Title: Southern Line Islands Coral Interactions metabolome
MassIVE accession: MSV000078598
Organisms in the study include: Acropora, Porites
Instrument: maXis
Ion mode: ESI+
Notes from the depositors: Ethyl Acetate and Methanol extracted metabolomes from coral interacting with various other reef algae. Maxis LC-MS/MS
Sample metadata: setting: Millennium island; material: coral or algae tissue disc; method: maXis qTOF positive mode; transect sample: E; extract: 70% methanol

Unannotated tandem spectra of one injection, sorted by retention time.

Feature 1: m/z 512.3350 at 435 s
mz,intensity
98.9837,76
99.0023,44
155.0124,100
167.9754,55
173.0232,45
214.9919,40
279.1638,48
449.2358,62
450.2440,50
510.2902,54

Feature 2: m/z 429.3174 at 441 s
mz,intensity
144.1036,11
166.0592,10
178.0558,10
229.1740,10
261.1286,13
277.1057,11
285.1276,11
364.9084,11
392.4209,10
429.3185,100

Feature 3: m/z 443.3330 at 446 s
mz,intensity
107.0860,9
118.9777,10
133.1025,9
163.1078,8
176.0141,11
247.1254,10
325.7711,8
377.3074,8
383.1676,8
443.3304,100

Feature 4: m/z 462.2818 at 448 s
mz,intensity
147.1248,58
159.0685,55
181.1242,100
202.1262,72
232.1082,57
248.1286,78
266.1439,62
400.2401,80
403.2715,79
462.2827,71

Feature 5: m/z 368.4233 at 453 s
mz,intensity
125.0559,20
148.1259,22
153.1258,21
174.1312,21
177.0904,22
180.0985,21
194.1193,23
309.3069,23
325.1985,21
368.4229,100

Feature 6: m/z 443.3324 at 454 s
mz,intensity
121.1048,11
153.1284,10
168.0968,9
175.0992,10
247.0755,9
265.9526,9
297.1968,9
300.9001,10
399.2398,9
443.3338,100

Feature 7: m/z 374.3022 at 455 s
mz,intensity
128.0765,36
140.0684,37
161.0983,47
179.0879,44
205.1617,41
267.1614,42
268.1611,46
288.1132,37
333.7950,59
374.3030,100

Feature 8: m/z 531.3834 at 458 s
mz,intensity
153.0223,11
306.1389,9
317.2068,13
343.2971,10
387.9154,10
447.2863,11
473.3093,13
473.3620,9
529.3511,15
531.3878,100

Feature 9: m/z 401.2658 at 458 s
mz,intensity
116.0736,24
134.1008,25
142.0443,24
237.1902,26
247.1253,24
268.1509,23
311.2969,24
317.1711,54
341.1802,24
399.3046,100

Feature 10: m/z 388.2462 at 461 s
mz,intensity
121.1019,25
148.1098,23
149.0950,26
167.1059,26
176.1060,100
194.1153,19
216.0993,21
276.1198,48
341.1784,27
388.2423,54

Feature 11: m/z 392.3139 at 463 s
mz,intensity
115.0509,11
135.0474,11
136.0753,11
157.1016,12
165.1089,11
178.1221,26
181.0881,11
262.1764,100
304.1989,11
389.2431,15

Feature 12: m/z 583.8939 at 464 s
mz,intensity
107.8452,25
117.0857,25
199.1146,25
233.1767,28
272.1845,25
286.3121,27
357.2801,25
580.3895,42
582.3832,32
583.8942,100

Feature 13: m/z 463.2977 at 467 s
mz,intensity
160.0488,42
167.0582,46
251.1241,42
293.1628,52
305.1531,42
329.8932,46
335.2114,45
405.2065,42
461.2977,92
463.3035,100

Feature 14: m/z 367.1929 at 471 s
mz,intensity
105.0078,34
119.0885,43
163.1457,29
174.1391,32
195.1133,30
201.0600,31
237.0463,29
259.0968,30
281.1023,32
367.1889,100

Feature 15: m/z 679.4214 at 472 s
mz,intensity
324.0383,19
324.1565,20
387.2339,22
390.2633,18
423.2680,24
447.8008,20
531.3282,19
677.3735,29
677.4827,49
679.4175,100

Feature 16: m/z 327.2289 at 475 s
mz,intensity
93.0712,100
95.0853,51
105.0710,60
131.0828,65
135.0082,63
145.0963,54
159.0636,43
163.1452,63
183.1133,50
212.0720,42

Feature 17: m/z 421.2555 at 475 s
mz,intensity
117.0363,33
153.0545,60
217.1275,31
248.1026,35
267.1255,32
309.1351,76
359.2921,33
378.1972,31
419.2816,69
421.2544,100

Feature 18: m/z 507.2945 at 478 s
mz,intensity
104.1050,48
162.9753,45
197.0815,64
199.0968,75
219.0023,57
444.3118,68
447.2669,49
504.3235,75
505.3342,100
505.4501,49

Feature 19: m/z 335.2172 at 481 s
mz,intensity
107.0872,62
119.0863,40
147.0910,42
181.0427,43
181.1069,35
195.0890,45
224.1242,100
232.0415,37
245.1988,43
252.1030,37

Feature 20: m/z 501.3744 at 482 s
mz,intensity
169.0258,19
197.0803,23
218.1212,21
236.1289,31
332.2729,29
388.2518,28
403.2742,21
444.3099,45
499.3097,21
501.3752,100

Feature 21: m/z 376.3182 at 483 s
mz,intensity
119.0906,41
139.0783,39
177.0930,52
179.0610,48
233.1462,41
245.0865,41
276.1092,41
289.1847,41
371.0703,45
376.3230,100

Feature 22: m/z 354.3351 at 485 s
mz,intensity
55.9033,55
95.0813,81
109.1002,100
111.0810,48
137.1347,46
170.0998,49
175.1464,65
192.1555,50
224.0918,47
237.1229,50

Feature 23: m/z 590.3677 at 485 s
mz,intensity
193.0864,28
227.1200,28
229.1554,32
250.1570,29
293.2094,27
335.1888,30
335.2182,52
361.2109,26
530.3400,78
590.3649,100

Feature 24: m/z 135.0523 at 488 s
mz,intensity
106.0627,41
119.0536,25
120.0808,43
121.0889,100
121.1212,13
132.0666,38

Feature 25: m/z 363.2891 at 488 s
mz,intensity
123.0810,43
137.0974,21
143.0827,20
163.0338,21
167.1354,22
179.1402,100
193.1555,31
307.2276,27
332.2629,25
337.2033,21

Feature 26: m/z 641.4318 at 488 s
mz,intensity
157.1215,29
162.1227,30
186.1288,28
245.9908,34
253.1784,34
325.2690,35
333.1714,27
359.2917,27
403.6776,30
641.4338,100

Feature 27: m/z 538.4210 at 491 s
mz,intensity
104.1062,100
113.0615,20
163.1100,17
184.0718,56
228.1167,22
426.2074,21
451.2606,17
535.3253,16
536.6075,26
538.4188,33

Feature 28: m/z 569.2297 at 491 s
mz,intensity
216.1389,40
226.9489,50
256.1002,36
261.1058,41
297.2649,36
303.1963,46
345.1395,37
531.2543,42
567.4089,53
569.2213,100

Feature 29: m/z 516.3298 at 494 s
mz,intensity
164.0827,35
202.1186,38
230.1205,32
248.1246,33
266.1416,63
335.2098,27
404.2033,26
456.3077,33
513.3505,26
516.3263,100

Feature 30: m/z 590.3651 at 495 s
mz,intensity
277.1522,26
280.1503,44
335.2207,33
341.1841,27
343.2178,25
487.2624,26
587.3962,45
587.4127,33
588.3575,32
590.3677,100

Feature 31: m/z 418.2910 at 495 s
mz,intensity
96.0932,65
136.1159,58
149.1014,80
154.0484,70
155.0071,62
157.0170,69
227.9428,69
284.3016,63
401.3024,71
418.2870,100

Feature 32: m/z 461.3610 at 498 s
mz,intensity
174.0103,94
205.8861,60
226.1252,71
231.1297,60
275.1707,60
361.1124,57
403.3218,100
419.2717,65
443.3435,77
459.1840,64

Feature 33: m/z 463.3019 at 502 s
mz,intensity
107.0510,29
138.1014,28
140.9902,30
189.0507,29
191.0701,31
351.1775,40
401.3182,28
460.3542,40
461.3578,59
463.2990,100

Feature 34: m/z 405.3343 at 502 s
mz,intensity
108.0384,32
164.1015,70
178.1148,44
206.0834,32
250.1774,100
261.1126,44
280.2555,44
365.2698,39
403.2201,34
403.3149,57

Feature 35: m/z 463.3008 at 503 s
mz,intensity
153.0545,31
162.0672,33
192.1115,42
291.2316,29
351.1744,31
374.3483,41
460.3400,32
461.2469,33
461.3390,46
463.3019,100

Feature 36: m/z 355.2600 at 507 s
mz,intensity
101.0506,71
109.0957,49
134.9204,65
181.1258,55
186.9849,70
207.0331,58
220.1233,58
262.0785,49
301.0970,49
331.2134,100

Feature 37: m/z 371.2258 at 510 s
mz,intensity
111.0413,35
121.1017,57
123.1140,32
137.1023,30
179.1013,32
209.0398,33
240.1732,30
249.1259,35
323.2546,36
371.2240,100

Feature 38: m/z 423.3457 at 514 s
mz,intensity
123.0808,100
123.1151,52
152.1129,54
156.0035,55
163.1076,70
176.9131,52
263.1975,52
291.2362,57
359.2166,57
402.2397,52

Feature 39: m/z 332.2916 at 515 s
mz,intensity
95.0814,86
96.0835,100
105.0711,71
123.1162,90
180.0480,78
185.0170,80
195.1274,80
223.0950,75
259.2572,83
293.1756,86

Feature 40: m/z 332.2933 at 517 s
mz,intensity
91.0516,69
93.0777,100
111.0454,69
111.1147,62
123.1181,66
163.1459,99
216.9488,84
244.0597,70
295.1897,66
330.1651,61

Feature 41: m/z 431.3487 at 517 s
mz,intensity
142.0872,72
221.1108,60
253.1726,77
321.2395,62
339.2870,100
373.2947,59
399.2877,59
429.2421,60
429.3099,99
431.3474,87

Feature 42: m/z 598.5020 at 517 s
mz,intensity
128.9542,47
157.1218,43
255.1548,74
259.1124,100
283.1848,52
289.1063,72
361.1735,44
395.3087,42
543.4459,50
598.5046,90

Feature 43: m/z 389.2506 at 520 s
mz,intensity
118.0827,19
140.1106,19
149.0228,20
208.1023,22
216.1254,19
228.9924,19
235.0952,18
267.1512,18
387.1866,17
389.2475,100

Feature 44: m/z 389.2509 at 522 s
mz,intensity
121.0972,21
124.1207,20
138.0499,21
194.9410,19
263.0909,19
332.2148,20
347.2322,22
365.2392,20
387.2198,25
389.2512,100

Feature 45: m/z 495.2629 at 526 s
mz,intensity
110.1077,13
164.0851,13
226.9460,18
266.0497,13
325.1749,14
331.1526,16
435.2299,13
459.3552,15
461.8027,23
495.2617,100

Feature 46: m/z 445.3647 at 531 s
mz,intensity
107.0496,10
141.0523,12
159.0610,7
183.0675,8
308.2077,9
345.2953,8
387.2183,9
411.3219,7
443.3390,12
445.3644,100

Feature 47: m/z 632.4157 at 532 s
mz,intensity
226.9502,62
233.0863,32
251.0886,40
269.0989,63
308.1438,38
325.1598,33
381.2233,38
629.4380,50
630.3903,32
632.4114,100

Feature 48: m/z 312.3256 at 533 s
mz,intensity
109.0619,31
131.0828,25
159.1113,26
169.1020,28
210.0163,26
230.1144,27
256.2633,37
286.1436,27
301.2488,26
312.3245,100

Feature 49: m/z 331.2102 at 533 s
mz,intensity
95.0853,57
114.0158,42
121.0972,39
139.0081,40
145.0849,49
147.1176,45
211.1484,55
285.2655,46
329.1858,44
331.2072,100

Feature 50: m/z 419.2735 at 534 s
mz,intensity
48.9096,18
145.0968,19
183.1105,25
215.1027,20
220.9478,19
294.1257,19
311.2479,19
358.9676,19
417.3073,22
419.2720,100

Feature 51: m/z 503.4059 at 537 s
mz,intensity
123.1115,34
139.0759,34
415.3924,55
416.3833,40
441.4096,66
485.4007,39
500.3881,74
501.3420,60
501.3914,63
503.4053,100

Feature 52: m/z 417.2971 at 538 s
mz,intensity
109.1005,100
237.0983,75
267.1122,76
271.1019,78
319.2267,84
341.2094,82
347.1429,78
361.2675,78
386.2747,93
415.2925,98

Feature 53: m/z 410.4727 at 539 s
mz,intensity
137.1021,25
149.0988,27
211.1250,26
226.9100,23
226.9520,23
235.1349,23
237.1534,24
266.1145,25
335.0720,26
410.4710,100

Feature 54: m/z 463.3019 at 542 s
mz,intensity
183.9032,22
223.1097,21
313.2948,22
351.1822,25
460.3696,22
461.2814,25
461.3122,45
461.3551,55
461.4821,25
463.3028,100

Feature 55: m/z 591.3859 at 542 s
mz,intensity
121.1016,8
461.2440,15
461.3111,9
479.2599,15
480.2599,10
554.8752,8
589.2791,8
589.3492,9
589.4804,9
591.3891,100

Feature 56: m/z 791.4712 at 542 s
mz,intensity
193.0864,22
251.0771,20
365.2278,21
375.2508,22
430.9060,21
477.3130,30
477.3212,20
496.5638,24
789.5375,29
791.4713,100

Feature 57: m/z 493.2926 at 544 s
mz,intensity
197.0726,59
204.1479,60
209.0838,62
293.1311,100
298.2440,87
299.2657,56
478.4527,71
490.8151,63
491.3172,65
491.3451,65

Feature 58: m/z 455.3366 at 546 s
mz,intensity
125.0250,7
125.0584,35
133.0843,13
135.0454,13
135.1194,8
153.0530,100
154.0567,10
155.0595,11
171.0633,15
293.1280,10

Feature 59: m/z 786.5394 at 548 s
mz,intensity
122.0989,35
215.1467,40
226.9432,42
273.1818,36
339.1667,35
392.3106,88
393.3214,57
395.2293,38
477.3147,100
784.5660,36

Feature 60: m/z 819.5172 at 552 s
mz,intensity
226.9506,5
413.2691,6
429.2391,100
429.3366,3
430.2432,23
431.2376,12
431.3502,7
433.2597,4
438.5005,4

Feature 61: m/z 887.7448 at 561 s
mz,intensity
248.1313,49
249.1347,30
266.1384,100
267.1397,22
378.2823,32
423.2430,21
435.2877,17
439.5020,18
573.3845,20
885.5320,18

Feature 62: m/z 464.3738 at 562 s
mz,intensity
50.9315,22
121.0984,26
134.0962,34
137.1331,30
148.1120,29
149.0948,25
176.1045,100
204.0965,22
242.2794,37
461.3453,22

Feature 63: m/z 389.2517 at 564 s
mz,intensity
117.0706,10
123.0786,10
149.0222,36
168.0268,10
197.0640,10
258.1331,12
287.1439,11
347.2281,11
387.2276,25
389.2511,100

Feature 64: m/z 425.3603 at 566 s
mz,intensity
123.0802,8
123.1161,7
149.1329,7
172.1593,7
295.1587,7
300.1823,9
304.3658,7
376.3957,7
423.2238,10
425.3605,100

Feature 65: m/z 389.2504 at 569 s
mz,intensity
137.0928,12
149.0261,20
179.0637,15
187.1126,11
210.2267,11
237.1320,11
284.3014,12
387.1985,12
387.2499,14
389.2488,100

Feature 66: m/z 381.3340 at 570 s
mz,intensity
95.0852,50
109.0998,100
111.0390,56
137.0974,54
158.1572,50
173.1398,50
177.0903,60
263.1618,62
311.1776,56
340.1915,57

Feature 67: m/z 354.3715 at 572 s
mz,intensity
100.0725,37
127.1096,27
158.1530,100
159.1648,30
172.1644,27
182.1126,25
282.2738,26
301.1829,31
336.3666,28
354.3687,70

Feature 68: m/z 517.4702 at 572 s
mz,intensity
226.9438,10
250.1399,26
278.1385,19
296.1360,9
457.3836,8
457.4263,9
514.5312,16
515.4403,26
515.5403,8
517.4697,100

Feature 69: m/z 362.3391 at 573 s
mz,intensity
111.0873,89
131.0076,80
131.0691,75
136.0927,95
179.1368,82
204.1508,75
205.1188,100
241.0714,75
315.1931,84
345.1845,82

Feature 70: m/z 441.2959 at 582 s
mz,intensity
109.0993,28
111.1146,27
149.1290,19
179.1011,18
186.2290,17
197.0475,17
340.2693,17
438.2415,25
438.5025,100
439.5034,96

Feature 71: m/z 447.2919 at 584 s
mz,intensity
132.0826,12
259.1575,9
362.2177,11
385.2995,10
387.2519,10
445.2782,24
445.3235,23
445.3704,15
445.4085,14
447.2890,100

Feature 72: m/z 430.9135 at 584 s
mz,intensity
90.9763,47
105.9029,43
158.9635,100
166.0999,42
319.1805,43
321.1927,46
371.2926,44
387.2768,51
429.2281,55
429.2476,65

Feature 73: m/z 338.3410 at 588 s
mz,intensity
108.1141,20
121.1016,55
123.1185,22
135.0013,33
163.1458,21
242.1418,20
257.1559,20
264.1412,22
279.1737,21
338.3390,100

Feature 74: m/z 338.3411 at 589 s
mz,intensity
112.1177,23
112.1324,25
121.1018,23
123.0456,24
123.1153,24
200.8262,24
211.0908,29
223.1398,26
224.1353,28
338.3413,100

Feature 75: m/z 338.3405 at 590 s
mz,intensity
99.0855,30
111.0790,30
123.0740,31
124.0831,32
149.1452,35
181.0803,32
201.0094,30
223.1010,35
227.0393,32
338.3436,100

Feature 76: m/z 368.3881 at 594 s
mz,intensity
95.0830,28
111.0956,27
123.0807,30
124.0830,26
158.1593,25
172.1689,61
228.2311,28
324.3858,28
326.3459,28
368.3881,100

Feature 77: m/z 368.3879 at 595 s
mz,intensity
122.1025,28
128.1032,36
144.1372,27
145.1437,30
149.1428,31
158.1288,35
172.1708,69
191.1831,31
286.3391,42
368.3864,100

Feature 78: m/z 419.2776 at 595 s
mz,intensity
209.0743,15
219.1586,16
237.1428,19
248.1325,17
251.1215,16
263.2043,16
277.1789,16
361.2055,16
417.2704,17
419.2744,100

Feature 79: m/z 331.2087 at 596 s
mz,intensity
91.0574,12
119.0843,12
202.1200,13
221.1819,15
240.2720,13
245.8572,15
316.9237,12
319.8286,16
329.1901,21
331.2093,100

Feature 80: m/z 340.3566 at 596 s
mz,intensity
89.9422,11
102.0898,20
116.1060,15
135.1171,10
175.0467,12
183.1782,9
201.0744,10
216.2254,11
338.3360,15
340.3568,100

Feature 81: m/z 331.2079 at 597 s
mz,intensity
123.0388,16
178.0506,14
191.0646,19
199.8850,17
240.2635,22
263.1395,20
273.1443,16
295.1519,19
329.1943,43
331.2085,100

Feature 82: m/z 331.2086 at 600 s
mz,intensity
107.0861,15
125.1228,10
188.1379,11
207.1076,11
229.1042,12
276.1328,11
316.3073,12
320.8508,12
329.1966,25
331.2074,100

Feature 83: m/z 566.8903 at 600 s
mz,intensity
158.9618,11
226.9497,100
361.1624,10
362.9263,17
430.9144,10
563.3058,9
563.3805,18
564.3827,35
564.6344,13
565.3549,22

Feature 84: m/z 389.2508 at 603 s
mz,intensity
129.8255,6
160.0514,6
173.1293,5
240.2653,5
287.1531,6
315.1821,6
327.2273,6
342.1806,5
387.2328,12
389.2481,100

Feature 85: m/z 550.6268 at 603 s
mz,intensity
254.2791,14
492.5698,14
494.5503,14
506.5681,16
507.5639,14
535.5743,12
547.4296,11
548.3430,13
548.5759,14
550.6267,100

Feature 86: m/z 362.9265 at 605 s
mz,intensity
151.8576,25
158.9619,96
183.0620,27
190.0726,29
195.0910,27
226.9486,92
320.1946,26
361.1731,32
361.2255,60
361.2678,100

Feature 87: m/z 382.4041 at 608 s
mz,intensity
107.9631,35
158.1530,100
170.0454,27
207.2078,24
310.3100,72
315.2108,28
316.2187,31
328.3246,30
342.2144,49
382.4012,56

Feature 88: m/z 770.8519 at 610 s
mz,intensity
226.9498,82
294.9359,21
297.3266,18
362.9260,59
430.9139,32
494.5613,100
495.5728,70
767.6122,18
768.5092,21
768.7178,17

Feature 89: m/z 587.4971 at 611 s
mz,intensity
375.3225,33
438.2993,18
447.1983,19
515.4195,19
543.4526,24
549.8183,19
569.4874,21
585.3637,35
585.4861,75
587.4968,100

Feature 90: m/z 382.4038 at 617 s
mz,intensity
116.1059,9
140.1414,15
158.1520,100
172.1672,10
193.0866,11
193.2000,11
195.1079,9
315.1836,10
320.1417,10
382.4054,43

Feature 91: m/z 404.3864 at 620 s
mz,intensity
197.1480,62
219.1380,59
261.1093,99
307.1568,68
320.2304,58
345.2368,65
347.1859,86
368.2350,61
401.2982,66
402.4054,100

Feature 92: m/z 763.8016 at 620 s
mz,intensity
226.9558,3
352.8975,3
382.4031,100
383.4066,24
384.4111,3
494.5594,23
495.5642,11
761.5093,4

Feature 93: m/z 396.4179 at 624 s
mz,intensity
95.0872,30
142.1210,40
201.0178,38
201.1214,27
221.0899,27
280.1356,27
284.2911,100
394.2084,34
394.3969,36
396.4207,87

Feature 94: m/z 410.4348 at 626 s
mz,intensity
113.0973,17
123.0378,26
150.0650,18
150.1308,18
158.1525,100
269.1358,23
345.1911,17
407.3082,23
408.4079,22
410.4320,97

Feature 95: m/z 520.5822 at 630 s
mz,intensity
206.9131,4
261.1461,6
277.1426,5
287.1615,4
291.1177,4
517.3808,6
517.4623,6
518.3754,4
518.5622,8
520.5813,100

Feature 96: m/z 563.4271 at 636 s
mz,intensity
158.9602,49
226.9507,100
284.2959,32
333.2016,27
404.3183,22
560.5115,25
561.3067,26
561.3512,25
561.4085,42
561.4810,30

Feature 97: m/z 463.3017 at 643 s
mz,intensity
219.0616,11
221.1107,14
267.0540,12
291.1582,12
401.2854,16
403.2220,14
461.2712,18
461.3130,22
461.3604,28
463.3013,100

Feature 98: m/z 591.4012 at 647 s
mz,intensity
201.1674,43
266.1809,38
321.1338,30
377.2555,33
428.3280,29
492.5269,44
529.4585,28
589.3661,48
589.4404,100
589.5113,49

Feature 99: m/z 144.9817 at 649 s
mz,intensity
91.0532,35
103.9564,57
105.9509,38
117.0554,34
121.9645,100
123.9631,67
131.0597,36
131.9607,98
132.0657,63
133.9624,48

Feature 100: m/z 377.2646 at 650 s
mz,intensity
115.0721,40
123.1136,41
167.1043,40
192.0669,43
247.1625,40
289.2432,41
319.1445,40
359.2560,45
375.2263,100
377.2597,92

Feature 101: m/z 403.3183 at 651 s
mz,intensity
122.0605,46
123.0818,54
267.1268,58
313.1996,50
332.2292,53
334.1729,46
401.2257,68
401.2569,71
401.3055,70
403.3155,100

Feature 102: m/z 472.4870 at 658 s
mz,intensity
116.0711,11
172.1164,9
280.2978,9
298.3100,8
335.1958,8
340.3164,15
358.3326,13
359.3284,14
413.2810,8
472.4841,100

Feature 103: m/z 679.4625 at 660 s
mz,intensity
200.9584,20
270.9733,29
363.1767,20
437.3667,21
445.9705,28
473.9166,21
607.3927,27
608.8904,21
677.5173,24
679.4534,100

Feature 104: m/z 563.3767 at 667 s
mz,intensity
90.9756,22
158.9638,16
226.9499,56
237.1078,17
284.2950,23
560.4346,16
560.5298,16
561.3553,40
561.4164,19
563.3793,100

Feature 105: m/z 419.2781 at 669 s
mz,intensity
158.9580,15
226.2390,15
357.3214,19
416.4186,46
417.1926,17
417.2522,28
417.2907,16
417.3350,29
417.4293,36
419.2751,100

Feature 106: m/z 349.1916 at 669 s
mz,intensity
123.0431,24
167.0660,21
212.9247,21
221.1163,22
255.1552,24
277.1552,25
304.1954,19
347.1454,21
347.2071,35
349.1889,100

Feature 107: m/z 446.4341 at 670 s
mz,intensity
158.9646,100
235.1243,85
291.1532,73
319.1831,95
348.1790,81
351.9587,77
387.2445,75
444.2787,93
444.2957,85
444.3590,93

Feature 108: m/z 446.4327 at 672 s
mz,intensity
110.0681,56
175.9520,55
193.1280,57
195.0981,97
253.1439,62
319.2590,72
335.1890,56
379.1955,100
387.2593,69
442.7278,63

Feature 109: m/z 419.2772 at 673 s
mz,intensity
171.0592,23
319.1882,25
349.1926,24
359.2543,24
416.4204,96
416.7588,21
417.2593,35
417.2908,32
417.4257,38
419.2779,100

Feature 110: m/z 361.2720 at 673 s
mz,intensity
95.1009,60
123.0368,62
158.9612,70
175.0282,70
183.0381,60
203.0945,67
263.1655,62
287.1529,63
306.1639,59
361.2715,100

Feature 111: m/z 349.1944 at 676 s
mz,intensity
109.0994,77
121.1061,72
177.1171,70
185.1308,77
219.1294,93
222.0766,72
252.1855,74
278.1440,72
305.2208,74
321.2074,100

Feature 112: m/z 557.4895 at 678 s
mz,intensity
226.9488,33
305.1857,17
401.2994,21
554.3626,21
554.8516,31
555.3738,26
555.4771,25
555.8485,20
555.8770,24
557.4861,100

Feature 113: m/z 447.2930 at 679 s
mz,intensity
106.9488,8
194.0835,6
201.1280,7
209.0830,7
251.1152,6
261.1386,6
445.2461,10
445.2832,13
445.3588,17
447.2907,100

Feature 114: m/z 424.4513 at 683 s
mz,intensity
99.0439,15
137.0624,16
172.1683,84
173.1723,15
221.1103,14
235.1304,14
251.1241,20
295.1595,29
324.1454,16
424.4491,100

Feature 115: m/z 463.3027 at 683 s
mz,intensity
139.0759,19
193.0817,21
195.1076,16
217.7963,16
251.1223,22
319.0914,16
373.3463,23
461.2572,28
461.3428,34
463.2990,100

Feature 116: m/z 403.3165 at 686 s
mz,intensity
123.0390,75
181.0858,56
251.1216,61
255.1558,67
313.1950,67
344.2204,75
401.1911,53
401.2224,52
401.3029,60
403.3189,100

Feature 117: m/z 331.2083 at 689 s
mz,intensity
107.0840,10
157.0944,9
161.0125,8
189.8041,11
238.1572,7
271.1319,8
282.0444,8
329.1908,15
329.2364,9
331.2075,100

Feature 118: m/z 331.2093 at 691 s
mz,intensity
125.1006,9
151.1131,9
193.0783,10
212.1214,9
216.0731,8
256.1517,9
273.1748,10
327.0083,11
329.1878,17
331.2079,100
